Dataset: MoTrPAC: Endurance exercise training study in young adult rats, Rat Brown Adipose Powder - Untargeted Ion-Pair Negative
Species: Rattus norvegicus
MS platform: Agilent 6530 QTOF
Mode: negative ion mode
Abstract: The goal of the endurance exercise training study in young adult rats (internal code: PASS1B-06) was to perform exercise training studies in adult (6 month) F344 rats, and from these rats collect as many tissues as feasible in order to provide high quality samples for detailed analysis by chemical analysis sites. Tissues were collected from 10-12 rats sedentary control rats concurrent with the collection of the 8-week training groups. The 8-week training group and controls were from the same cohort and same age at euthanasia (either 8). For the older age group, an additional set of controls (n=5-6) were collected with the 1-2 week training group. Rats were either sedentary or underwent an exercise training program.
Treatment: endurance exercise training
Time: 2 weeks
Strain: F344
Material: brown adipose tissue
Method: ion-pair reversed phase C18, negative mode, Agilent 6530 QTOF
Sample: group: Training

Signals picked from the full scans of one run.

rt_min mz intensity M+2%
15.78 852.612 9.6e3 -
15.78 387.286 3.0e3 -
15.78 805.441 2.4e3 -
15.78 496.229 2.2e3 -
15.79 1180.194 8.7e3 13
15.79 1193.692 8.2e3 25
15.79 664.382 6.2e3 -
15.79 834.532 2.4e3 -
15.81 667.357 6.7e3 -
15.81 508.339 2.1e3 -
15.83 472.243 2.6e3 -
15.84 974.384 6.7e3 -
15.84 613.336 3.4e3 -
15.84 1144.338 2.3e3 -
15.86 569.359 4.9e3 -
15.86 231.944 4.1e3 -
15.86 1059.362 3.7e3 -
15.86 596.357 2.7e3 -
15.86 566.380 2.3e3 -
15.86 530.325 2.3e3 -
15.88 602.349 1.0e4 -
15.88 486.877 1.0e4 -
15.88 610.373 6.7e3 -
15.88 611.375 4.8e3 -
15.88 701.399 2.5e3 -
15.88 566.101 2.3e3 -
15.88 1122.996 2.2e3 -
15.88 578.346 2.1e3 -
15.89 826.787 1.0e4 -
15.89 911.765 9.6e3 -
15.89 996.742 9.1e3 -
15.89 715.415 8.9e3 17
15.89 316.921 5.2e3 -
15.89 755.444 3.9e3 -
15.89 331.256 3.3e3 -
15.89 712.440 3.2e3 -
15.89 800.393 2.8e3 -
15.89 692.448 2.3e3 -
15.89 1121.644 2.3e3 -
15.89 695.352 2.3e3 -
15.91 401.899 9.0e3 -
15.91 250.145 4.5e3 -
15.91 390.312 2.4e3 -
15.91 450.301 2.3e3 -
15.93 387.252 8.9e3 -
15.93 744.288 8.7e3 -
15.93 829.266 7.5e3 -
15.93 1054.352 6.1e3 24
15.93 999.220 4.5e3 -
15.93 914.243 4.4e3 -
15.93 489.357 3.5e3 -
15.93 1084.197 3.4e3 -
15.93 1169.175 2.7e3 -
15.93 821.451 2.6e3 -
15.93 491.323 2.2e3 -
15.93 650.403 2.2e3 -
15.94 990.175 7.5e3 -
15.94 970.671 5.2e3 -
15.94 486.380 4.4e3 -
15.94 571.354 3.1e3 -
15.96 961.628 1.0e4 24
15.96 1173.629 7.7e3 21
15.96 983.609 4.2e3 -
15.96 647.291 3.7e3 -
15.98 828.613 8.9e3 15
15.98 543.307 6.3e3 -
15.98 500.264 5.1e3 -
15.98 1075.714 4.0e3 26
15.98 644.317 3.9e3 -
15.99 415.308 9.5e3 -
15.99 835.550 4.4e3 -
15.99 451.286 2.2e3 -
16.01 1190.720 9.3e3 22
16.01 437.268 7.2e3 -
16.01 749.358 6.2e3 -
16.01 1187.745 5.3e3 25
16.01 143.992 4.9e3 -
16.01 558.332 4.8e3 57
16.01 746.385 4.5e3 -
16.01 752.334 4.4e3 -
16.01 834.532 3.8e3 -
16.01 610.407 2.7e3 -
16.03 878.627 2.9e3 36
16.03 494.309 2.8e3 -
16.03 589.380 2.7e3 -
16.03 848.548 2.4e3 -
16.04 434.170 2.3e3 -
16.06 757.313 2.3e3 -
16.08 1056.818 5.3e3 19
16.08 506.326 5.3e3 -
16.08 945.577 3.9e3 -
16.08 630.388 2.7e3 -
16.08 504.217 2.1e3 -
16.09 419.241 1.1e4 -
16.09 437.145 6.9e3 39
16.09 425.188 6.2e3 -
16.09 618.432 6.1e3 -
16.09 811.677 4.0e3 -
16.09 948.554 2.4e3 -
16.09 942.601 2.3e3 -
